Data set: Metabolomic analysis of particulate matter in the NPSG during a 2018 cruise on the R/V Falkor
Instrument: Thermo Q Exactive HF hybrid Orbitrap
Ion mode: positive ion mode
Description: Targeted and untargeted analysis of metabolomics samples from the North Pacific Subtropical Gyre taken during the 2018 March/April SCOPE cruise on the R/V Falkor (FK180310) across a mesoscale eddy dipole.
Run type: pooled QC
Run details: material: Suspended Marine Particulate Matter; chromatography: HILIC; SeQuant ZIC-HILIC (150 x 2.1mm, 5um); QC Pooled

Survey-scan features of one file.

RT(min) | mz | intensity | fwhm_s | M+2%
13.27 | 596.898 | 5.0e5 | 19 | -
13.28 | 367.971 | 2.5e5 | 21 | -
13.30 | 114.559 | 3.4e5 | 465 | -
13.33 | 95.044 | 4.9e5 | 880 | -
13.33 | 87.092 | 4.3e5 | 5 | -
13.33 | 142.939 | 2.7e5 | 6 | -
13.37 | 244.024 | 9.8e6 | 46 | -
13.37 | 221.008 | 1.7e6 | 45 | -
13.37 | 204.995 | 7.7e5 | 46 | -
13.39 | 202.997 | 5.2e6 | 47 | -
13.39 | 251.991 | 3.1e5 | 52 | -
13.49 | 250.988 | 1.3e7 | 88 | -
13.49 | 338.342 | 6.3e5 | 525 | -
13.49 | 292.015 | 4.3e5 | 53 | -
13.51 | 144.982 | 3.6e6 | 696 | -
13.51 | 87.092 | 2.3e6 | 6 | -
13.51 | 137.983 | 2.2e6 | 5 | -
13.51 | 146.980 | 1.6e6 | 698 | -
13.51 | 224.979 | 1.1e6 | 5 | -
13.51 | 252.977 | 9.9e5 | 5 | -
13.51 | 396.914 | 7.7e5 | 5 | 25
13.51 | 470.882 | 7.1e5 | 5 | 32
13.51 | 322.947 | 6.5e5 | 5 | -
13.51 | 111.092 | 6.0e5 | 5 | -
13.51 | 97.077 | 4.9e5 | 5 | -
13.51 | 183.102 | 4.6e5 | 464 | -
13.51 | 103.087 | 4.2e5 | 5 | -
13.51 | 227.128 | 3.9e5 | 71 | -
13.51 | 75.056 | 3.6e5 | 5 | -
13.51 | 64.017 | 3.5e5 | 5 | -
13.51 | 85.077 | 3.4e5 | 7 | -
13.51 | 129.102 | 3.1e5 | 5 | -
13.51 | 179.010 | 3.0e5 | 6 | -
13.51 | 99.056 | 3.0e5 | 5 | -
13.51 | 281.920 | 2.8e5 | 5 | -
13.51 | 115.087 | 2.7e5 | 5 | -
13.51 | 113.071 | 2.6e5 | 8 | -
13.51 | 235.951 | 2.6e5 | 5 | -
13.54 | 142.939 | 1.7e6 | 5 | -
13.54 | 268.015 | 1.1e6 | 91 | -
13.54 | 101.071 | 7.9e5 | 5 | -
13.54 | 122.007 | 4.5e5 | 5 | -
13.54 | 89.072 | 3.2e5 | 5 | -
13.55 | 384.935 | 3.1e5 | 49 | -
13.63 | 94.546 | 2.8e5 | 13 | -
13.74 | 61.040 | 5.4e5 | 321 | -
13.75 | 94.546 | 3.0e5 | 16 | -
13.77 | 312.041 | 4.2e5 | 277 | -
13.80 | 296.046 | 6.7e5 | 420 | -
13.91 | 94.546 | 2.7e5 | 20 | -
14.12 | 166.046 | 1.0e6 | 429 | -
14.38 | 94.546 | 2.7e5 | 32 | -
14.45 | 367.094 | 6.9e5 | 75 | -
14.45 | 309.041 | 3.2e5 | 103 | -
14.53 | 128.954 | 1.7e6 | 4 | -
14.53 | 87.092 | 8.7e5 | 4 | -
14.53 | 111.092 | 6.0e5 | 4 | -
14.53 | 126.103 | 4.4e5 | 3 | -
14.53 | 97.077 | 4.2e5 | 4 | -
14.59 | 94.546 | 3.0e5 | 13 | -
14.73 | 94.546 | 2.7e5 | 16 | -
14.86 | 94.546 | 2.6e5 | 11 | -
15.08 | 181.031 | 2.4e6 | 403 | -
15.29 | 94.546 | 2.8e5 | 30 | -
15.41 | 182.032 | 6.3e5 | 406 | -
15.60 | 183.029 | 6.8e5 | 403 | -
15.60 | 225.021 | 4.9e5 | 405 | -
15.73 | 87.092 | 2.8e6 | 4 | -
15.73 | 128.954 | 9.4e5 | 5 | -
15.73 | 101.071 | 6.9e5 | 4 | -
15.73 | 120.973 | 6.1e5 | 4 | -
15.73 | 62.983 | 6.0e5 | 5 | -
15.73 | 130.098 | 5.2e5 | 5 | -
15.73 | 111.092 | 4.6e5 | 4 | -
15.73 | 126.103 | 4.5e5 | 4 | -
15.73 | 103.087 | 4.0e5 | 4 | -
15.73 | 85.077 | 3.8e5 | 4 | -
15.73 | 73.077 | 3.6e5 | 6 | -
15.73 | 163.033 | 3.5e5 | 4 | -
15.73 | 89.072 | 3.4e5 | 4 | -
15.73 | 137.984 | 3.3e5 | 4 | -
15.73 | 102.067 | 2.9e5 | 5 | -
15.73 | 127.087 | 2.7e5 | 4 | -
15.81 | 94.546 | 2.6e5 | 18 | -
16.22 | 94.546 | 2.6e5 | 20 | -
16.26 | 94.546 | 2.6e5 | 35 | -
16.69 | 94.547 | 2.6e5 | 31 | -
16.78 | 94.546 | 2.5e5 | 19 | -
16.96 | 175.119 | 6.7e5 | 36 | -
17.05 | 94.546 | 2.9e5 | 8 | -
17.15 | 313.001 | 4.5e5 | 403 | -
17.30 | 94.546 | 2.5e5 | 29 | -
17.31 | 155.982 | 5.4e5 | 401 | -
17.33 | 61.040 | 6.1e5 | 367 | -
17.33 | 72.081 | 2.7e5 | 22 | -
17.65 | 182.078 | 3.3e5 | 423 | -
17.66 | 239.022 | 4.0e5 | 325 | -
17.71 | 197.009 | 1.2e6 | 405 | -
17.75 | 82.014 | 1.1e6 | 430 | -
17.97 | 231.983 | 2.9e5 | 291 | -
18.06 | 143.049 | 7.7e5 | 427 | -
18.09 | 94.546 | 2.6e5 | 14 | -
18.09 | 140.021 | 2.5e5 | 421 | -
18.15 | 139.018 | 5.1e6 | 425 | -
18.15 | 142.052 | 6.3e5 | 423 | -
18.21 | 128.954 | 7.2e5 | 5 | -
18.21 | 87.092 | 6.0e5 | 4 | -
18.56 | 94.546 | 2.5e5 | 47 | -
18.67 | 151.035 | 8.4e5 | 414 | -
18.70 | 141.051 | 5.0e6 | 429 | -
18.70 | 97.992 | 3.0e6 | 423 | -
18.74 | 199.042 | 6.2e5 | 403 | -
19.18 | 94.546 | 2.6e5 | 20 | -
19.50 | 94.546 | 2.5e5 | 62 | -
20.13 | 116.002 | 2.7e5 | 369 | -
20.45 | 100.025 | 1.2e6 | 236 | -
20.65 | 219.989 | 3.2e5 | 23 | 29
20.66 | 122.007 | 3.6e6 | 29 | -
20.66 | 137.984 | 8.6e5 | 26 | -
20.69 | 163.033 | 7.5e5 | 29 | -
20.71 | 96.958 | 6.2e5 | 23 | -
20.72 | 162.929 | 1.2e6 | 32 | -
20.72 | 124.004 | 5.9e5 | 25 | -
20.72 | 136.950 | 5.3e5 | 32 | -
20.72 | 244.935 | 3.9e5 | 20 | 28
20.72 | 350.899 | 3.1e5 | 23 | -
20.74 | 120.973 | 4.0e6 | 33 | 15
20.74 | 284.927 | 4.2e5 | 20 | 32
20.75 | 203.956 | 6.6e5 | 38 | -
20.75 | 161.999 | 5.9e5 | 35 | -
20.75 | 160.965 | 3.1e5 | 38 | -
20.80 | 122.097 | 1.3e6 | 46 | -
20.81 | 186.944 | 8.3e6 | 39 | -
20.81 | 188.942 | 1.3e6 | 40 | -
20.81 | 228.934 | 7.9e5 | 47 | -
20.81 | 272.970 | 4.8e5 | 40 | -
20.81 | 94.546 | 3.1e5 | 20 | -
20.84 | 202.922 | 2.1e6 | 40 | -
20.86 | 187.945 | 1.0e6 | 40 | -
20.86 | 416.871 | 2.8e5 | 19 | -
20.87 | 226.937 | 5.1e6 | 47 | -
20.89 | 268.893 | 1.5e6 | 45 | -
20.89 | 308.886 | 9.5e5 | 45 | -
20.90 | 414.850 | 3.7e5 | 46 | -
20.90 | 94.546 | 2.6e5 | 17 | -
20.92 | 62.061 | 2.1e6 | 7 | -
20.92 | 214.939 | 3.7e5 | 31 | -
20.92 | 242.914 | 3.2e5 | 47 | -
20.93 | 292.908 | 6.1e6 | 48 | -
20.93 | 358.880 | 4.1e6 | 46 | -
20.93 | 530.815 | 1.2e6 | 30 | -
20.93 | 227.937 | 6.9e5 | 38 | -
20.95 | 252.916 | 1.4e6 | 39 | -
20.95 | 442.863 | 3.4e5 | 43 | -
20.96 | 83.061 | 1.5e6 | 10 | -
20.98 | 400.870 | 3.7e5 | 30 | -
20.98 | 102.034 | 3.6e5 | 636 | -
20.99 | 129.031 | 2.9e5 | 8 | -
21.01 | 374.858 | 8.4e5 | 46 | -
21.01 | 293.909 | 8.2e5 | 46 | -
21.01 | 399.874 | 4.6e5 | 26 | -
21.01 | 334.865 | 2.8e5 | 38 | -
21.04 | 332.901 | 8.4e5 | 43 | -
21.04 | 504.837 | 4.8e5 | 44 | -
21.04 | 372.894 | 3.8e5 | 40 | -
21.04 | 129.332 | 3.3e5 | 16 | -
21.04 | 254.932 | 3.1e5 | 48 | -
21.04 | 94.546 | 2.8e5 | 17 | -
21.04 | 480.822 | 2.7e5 | 47 | -
21.05 | 398.873 | 2.4e6 | 44 | -
21.05 | 465.846 | 4.7e5 | 46 | -
21.05 | 532.814 | 2.8e5 | 33 | -
21.07 | 118.087 | 1.5e6 | 10 | -
21.07 | 424.852 | 7.1e5 | 29 | -
21.07 | 266.929 | 3.1e5 | 33 | -
21.08 | 294.906 | 9.0e5 | 45 | -
21.08 | 531.817 | 3.4e5 | 36 | -
21.13 | 60.045 | 1.9e6 | 44 | -
21.13 | 62.061 | 1.7e6 | 7 | -
21.13 | 359.881 | 6.6e5 | 44 | -
21.14 | 464.845 | 2.7e6 | 45 | -
21.14 | 360.877 | 6.6e5 | 43 | -
21.16 | 572.808 | 3.6e5 | 12 | -
21.16 | 546.794 | 3.1e5 | 42 | -
21.16 | 440.830 | 3.1e5 | 42 | -
21.20 | 62.061 | 1.6e6 | 4 | -
21.20 | 676.774 | 5.4e5 | 40 | -
21.20 | 528.855 | 4.8e5 | 6 | -
21.20 | 477.841 | 2.7e5 | 15 | -
21.23 | 94.546 | 3.8e5 | 10 | -
21.25 | 60.045 | 2.3e6 | 20 | -
21.26 | 169.950 | 5.9e5 | 40 | -
21.28 | 559.856 | 5.4e5 | 19 | -
21.29 | 625.796 | 2.6e5 | 26 | -
21.29 | 812.804 | 2.5e5 | 19 | -
21.31 | 644.340 | 3.1e5 | 23 | -
21.34 | 94.546 | 3.7e5 | 18 | -
21.35 | 120.973 | 1.6e6 | 14 | -
21.35 | 570.810 | 1.2e6 | 43 | -
21.35 | 497.855 | 3.9e5 | 11 | -
